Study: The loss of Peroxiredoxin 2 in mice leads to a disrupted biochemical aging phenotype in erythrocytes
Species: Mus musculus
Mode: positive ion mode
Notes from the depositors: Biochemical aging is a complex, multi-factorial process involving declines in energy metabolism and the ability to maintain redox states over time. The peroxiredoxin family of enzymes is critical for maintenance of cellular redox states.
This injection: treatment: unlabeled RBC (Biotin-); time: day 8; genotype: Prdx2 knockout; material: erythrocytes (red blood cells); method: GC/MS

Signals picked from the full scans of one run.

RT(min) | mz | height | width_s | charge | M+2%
3.03 | 98.9 | 7.7e6 | 2 | - | -
3.03 | 192.2 | 2.0e8 | 2 | - | -
3.03 | 186.0 | 3.8e7 | 2 | - | -
3.03 | 237.7 | 1.6e7 | 2 | - | -
3.03 | 181.8 | 8.8e5 | 2 | - | -
3.04 | 114.3 | 2.8e6 | 2 | - | -
3.06 | 221.1 | 8.6e7 | 1 | 1 | 11
3.06 | 205.1 | 6.0e6 | 1 | - | -
3.06 | 219.6 | 4.6e6 | 1 | - | -
3.06 | 206.2 | 1.5e6 | 1 | - | -
3.06 | 207.1 | 1.5e6 | 1 | 1 | 13
3.06 | 95.1 | 1.0e6 | 1 | - | -
3.06 | 216.6 | 3.5e5 | 1 | - | -
3.06 | 204.1 | 3.5e5 | 1 | - | -
3.06 | 220.1 | 3.0e6 | 1 | - | -
3.06 | 187.4 | 2.7e6 | 1 | - | -
3.11 | 99.4 | 3.4e5 | 1 | - | -
3.13 | 130.1 | 4.4e6 | 1 | - | -
3.13 | 144.2 | 1.4e6 | 2 | - | -
3.15 | 151.1 | 8.0e5 | 1 | - | -
3.15 | 244.1 | 4.2e5 | 1 | 1 | -
3.16 | 187.2 | 4.5e5 | 3 | - | -
3.16 | 58.1 | 4.1e6 | 1 | - | -
3.18 | 147.1 | 8.3e6 | 1 | 1 | 8
3.18 | 152.0 | 4.2e5 | 1 | - | -
3.19 | 153.0 | 4.9e6 | 1 | 1 | -
3.19 | 155.0 | 1.7e6 | 1 | 1 | 7
3.19 | 66.1 | 1.1e6 | 1 | 1 | -
3.19 | 146.2 | 1.0e6 | 2 | - | -
3.19 | 181.1 | 8.5e5 | 1 | 1 | 26
3.19 | 131.1 | 7.6e5 | 1 | 1 | -
3.19 | 145.6 | 4.9e5 | 2 | - | -
3.19 | 93.0 | 4.4e5 | 1 | - | -
3.19 | 117.1 | 3.8e5 | 1 | - | -
3.19 | 137.0 | 3.5e5 | 1 | - | -
3.19 | 79.1 | 3.1e5 | 1 | 1 | -
3.21 | 116.0 | 5.2e5 | 1 | - | -
3.21 | 206.8 | 3.8e5 | 2 | - | -
3.28 | 149.1 | 8.5e5 | 1 | 1 | 11
3.28 | 146.7 | 4.0e5 | 2 | - | -
3.30 | 56.1 | 1.2e6 | 1 | - | -
3.30 | 69.1 | 7.2e5 | 1 | - | -
3.30 | 144.2 | 4.6e5 | 1 | - | -
3.31 | 89.1 | 5.3e5 | 1 | 1 | 10
3.35 | 143.1 | 5.6e5 | 1 | - | -
3.37 | 145.3 | 4.6e5 | 1 | - | -
3.38 | 147.1 | 1.2e7 | 1 | 1 | 7
3.38 | 203.2 | 1.1e6 | 1 | - | -
3.38 | 66.1 | 9.7e5 | 1 | - | -
3.38 | 131.1 | 6.3e5 | 1 | 1 | -
3.38 | 114.1 | 6.1e5 | 1 | - | -
3.38 | 145.8 | 4.7e5 | 1 | - | -
3.40 | 58.1 | 1.0e7 | 1 | - | -
3.40 | 101.1 | 8.1e6 | 1 | - | -
3.40 | 86.1 | 3.5e6 | 1 | 1 | -
3.40 | 56.1 | 9.8e5 | 2 | - | -
3.41 | 131.1 | 6.2e5 | 1 | - | -
3.41 | 57.2 | 5.3e5 | 2 | - | -
3.41 | 73.0 | 3.7e7 | 2 | 1 | 24
3.41 | 70.1 | 2.3e7 | 1 | 1 | 15
3.41 | 144.1 | 1.5e7 | 1 | 1 | 4
3.41 | 159.1 | 9.0e6 | 1 | 1 | 4
3.41 | 102.1 | 5.5e6 | 1 | 1 | 4
3.41 | 116.0 | 5.1e6 | 2 | 1 | 4
3.41 | 69.1 | 4.5e6 | 1 | - | -
3.41 | 158.1 | 3.4e6 | 1 | - | -
3.41 | 59.1 | 2.3e6 | 2 | - | -
3.41 | 100.1 | 1.6e6 | 1 | - | -
3.41 | 143.2 | 1.2e6 | 2 | - | -
3.41 | 68.1 | 1.0e6 | 2 | - | -
3.41 | 142.4 | 1.0e6 | 1 | - | -
3.41 | 55.1 | 7.3e5 | 2 | - | -
3.41 | 115.1 | 6.9e5 | 1 | - | -
3.41 | 60.1 | 6.5e5 | 1 | - | -
3.41 | 61.1 | 5.7e5 | 1 | 1 | -
3.41 | 64.6 | 4.8e5 | 2 | - | -
3.41 | 54.1 | 4.0e5 | 2 | - | -
3.41 | 67.3 | 3.1e5 | 1 | - | -
3.42 | 141.9 | 4.8e5 | 2 | - | -
3.45 | 158.2 | 9.2e5 | 1 | - | -
3.45 | 130.1 | 5.8e6 | 1 | 1 | 4
3.45 | 59.1 | 7.7e5 | 1 | - | -
3.45 | 71.5 | 3.3e5 | 2 | - | -
3.50 | 58.1 | 7.7e5 | 1 | - | -
3.50 | 98.7 | 6.2e5 | 2 | - | -
3.50 | 171.6 | 4.6e5 | 1 | - | -
3.50 | 174.1 | 2.5e7 | 1 | 1 | 8
3.50 | 100.0 | 2.2e7 | 1 | 1 | 5
3.50 | 73.0 | 2.0e7 | 1 | 1 | -
3.50 | 59.1 | 7.2e6 | 1 | 1 | 3
3.50 | 86.1 | 4.0e6 | 1 | 1 | 4
3.50 | 173.2 | 2.9e6 | 1 | - | -
3.50 | 130.1 | 2.5e6 | 1 | - | -
3.50 | 189.2 | 1.3e6 | 1 | 1 | 18
3.50 | 131.1 | 1.1e6 | 1 | - | -
3.50 | 117.1 | 1.0e6 | 1 | - | -
3.50 | 172.4 | 1.0e6 | 1 | - | -
3.50 | 114.1 | 7.2e5 | 2 | - | -
3.50 | 116.1 | 6.1e5 | 1 | - | -
3.50 | 79.7 | 5.6e5 | 1 | - | -
3.50 | 85.1 | 4.5e5 | 3 | - | -
3.50 | 129.1 | 3.9e5 | 3 | - | -
3.50 | 115.1 | 3.9e5 | 1 | - | -
3.50 | 99.1 | 8.8e5 | 2 | - | -
3.52 | 56.1 | 1.6e7 | 1 | - | -
3.52 | 71.1 | 7.4e6 | 1 | - | -
3.52 | 113.1 | 5.0e6 | 1 | - | -
3.52 | 70.1 | 2.7e6 | 1 | - | -
3.52 | 55.1 | 7.6e5 | 2 | - | -
3.52 | 54.1 | 6.5e5 | 1 | - | -
3.52 | 68.1 | 3.6e5 | 1 | - | -
3.52 | 112.0 | 6.9e5 | 1 | - | -
3.52 | 112.4 | 5.0e5 | 3 | - | -
3.53 | 163.1 | 2.3e6 | 1 | 1 | 12
3.55 | 171.1 | 8.4e6 | 1 | 1 | -
3.55 | 78.0 | 7.6e5 | 1 | - | -
3.55 | 64.1 | 5.7e5 | 2 | - | -
3.55 | 169.5 | 4.2e5 | 1 | - | -
3.55 | 170.2 | 8.7e5 | 1 | - | -
3.55 | 141.8 | 1.1e6 | 1 | - | -
3.56 | 128.0 | 1.0e6 | 2 | - | -
3.56 | 173.2 | 8.3e5 | 2 | 1 | -
3.56 | 99.2 | 7.9e5 | 1 | - | -
3.56 | 87.1 | 4.9e5 | 1 | - | -
3.56 | 140.5 | 3.7e5 | 1 | - | -
3.56 | 73.0 | 1.0e8 | 1 | 1 | 3
3.56 | 144.1 | 7.9e7 | 1 | 1 | 4
3.56 | 158.1 | 2.7e7 | 1 | 1 | 4
3.56 | 59.1 | 1.2e7 | 1 | 1 | 3
3.56 | 72.1 | 1.0e7 | 1 | - | -
3.56 | 102.1 | 6.2e6 | 1 | 1 | 2
3.56 | 143.2 | 5.9e6 | 1 | - | -
3.56 | 70.1 | 5.1e6 | 1 | - | -
3.56 | 100.1 | 5.1e6 | 1 | - | -
3.56 | 142.2 | 3.2e6 | 1 | - | -
3.56 | 157.2 | 2.7e6 | 1 | - | -
3.56 | 58.1 | 2.6e6 | 1 | - | -
3.56 | 86.1 | 2.3e6 | 1 | - | -
3.56 | 57.1 | 2.3e6 | 1 | - | -
3.56 | 98.1 | 2.2e6 | 1 | - | -
3.56 | 114.1 | 1.9e6 | 1 | - | -
3.56 | 71.1 | 1.7e6 | 1 | - | -
3.56 | 156.3 | 1.6e6 | 1 | - | -
3.56 | 55.1 | 1.6e6 | 1 | - | -
3.56 | 64.6 | 1.2e6 | 1 | 1 | -
3.56 | 101.1 | 1.2e6 | 1 | - | -
3.56 | 84.1 | 1.2e6 | 1 | - | -
3.56 | 141.2 | 1.1e6 | 1 | - | -
3.56 | 69.1 | 9.9e5 | 1 | - | -
3.56 | 128.2 | 8.3e5 | 1 | - | -
3.56 | 130.1 | 6.9e5 | 1 | - | -
3.56 | 116.1 | 6.7e5 | 1 | 1 | -
3.56 | 115.1 | 4.8e5 | 1 | - | -
3.56 | 54.1 | 4.6e5 | 1 | - | -
3.56 | 68.1 | 4.6e5 | 1 | - | -
3.56 | 85.1 | 3.7e5 | 1 | - | -
3.56 | 129.1 | 3.7e5 | 1 | - | -
3.63 | 120.1 | 3.8e5 | 2 | - | -
3.65 | 71.1 | 3.5e5 | 2 | - | -
3.66 | 72.1 | 6.6e6 | 1 | - | -
3.66 | 87.1 | 4.4e6 | 1 | 1 | -
3.66 | 74.1 | 9.1e5 | 2 | - | -
3.66 | 86.2 | 3.4e5 | 2 | - | -
3.66 | 70.1 | 3.2e5 | 2 | - | -
3.66 | 58.1 | 3.5e6 | 1 | - | -
3.66 | 55.1 | 4.8e5 | 1 | - | -
3.67 | 73.0 | 9.2e6 | 2 | - | -
3.67 | 130.1 | 6.7e6 | 1 | 1 | 3
3.67 | 158.1 | 1.3e6 | 1 | 1 | 3
3.67 | 59.1 | 8.6e5 | 1 | - | -
3.67 | 116.2 | 4.6e5 | 1 | - | -
3.70 | 281.1 | 2.0e6 | 1 | 1 | 18
3.71 | 219.6 | 4.8e5 | 2 | - | -
3.72 | 221.1 | 2.1e7 | 1 | 1 | 12
3.72 | 263.2 | 2.0e6 | 1 | - | -
3.72 | 205.1 | 1.9e6 | 1 | 1 | -
3.72 | 220.0 | 1.5e6 | 1 | - | -
3.72 | 207.1 | 1.1e6 | 3 | 1 | 17
3.72 | 191.1 | 9.2e5 | 1 | - | -
3.72 | 189.1 | 9.1e5 | 1 | - | -
3.72 | 264.2 | 6.4e5 | 1 | - | -
3.72 | 174.1 | 4.1e5 | 1 | - | -
3.72 | 132.2 | 4.0e5 | 1 | - | -
3.72 | 115.1 | 3.7e5 | 1 | - | -
3.72 | 190.2 | 3.5e5 | 1 | - | -
3.72 | 73.0 | 2.1e7 | 1 | 1 | 5
3.72 | 147.1 | 1.8e6 | 1 | 1 | 11
3.72 | 133.0 | 1.7e6 | 1 | 1 | -
3.72 | 175.1 | 1.2e6 | 1 | 1 | 17
3.72 | 131.1 | 6.8e5 | 1 | - | -
3.72 | 262.2 | 6.6e5 | 2 | - | -
3.72 | 59.1 | 5.7e5 | 1 | 1 | 18
3.88 | 183.1 | 6.2e5 | 1 | 1 | -
3.88 | 85.1 | 3.6e5 | 2 | - | -
3.88 | 58.1 | 6.9e6 | 1 | 1 | -
3.88 | 72.1 | 2.0e6 | 1 | - | -
3.88 | 86.1 | 1.7e6 | 1 | 1 | 2
3.88 | 56.1 | 9.2e5 | 1 | - | -
3.88 | 69.0 | 7.1e5 | 1 | - | -
3.88 | 126.1 | 5.8e5 | 1 | 1 | 2
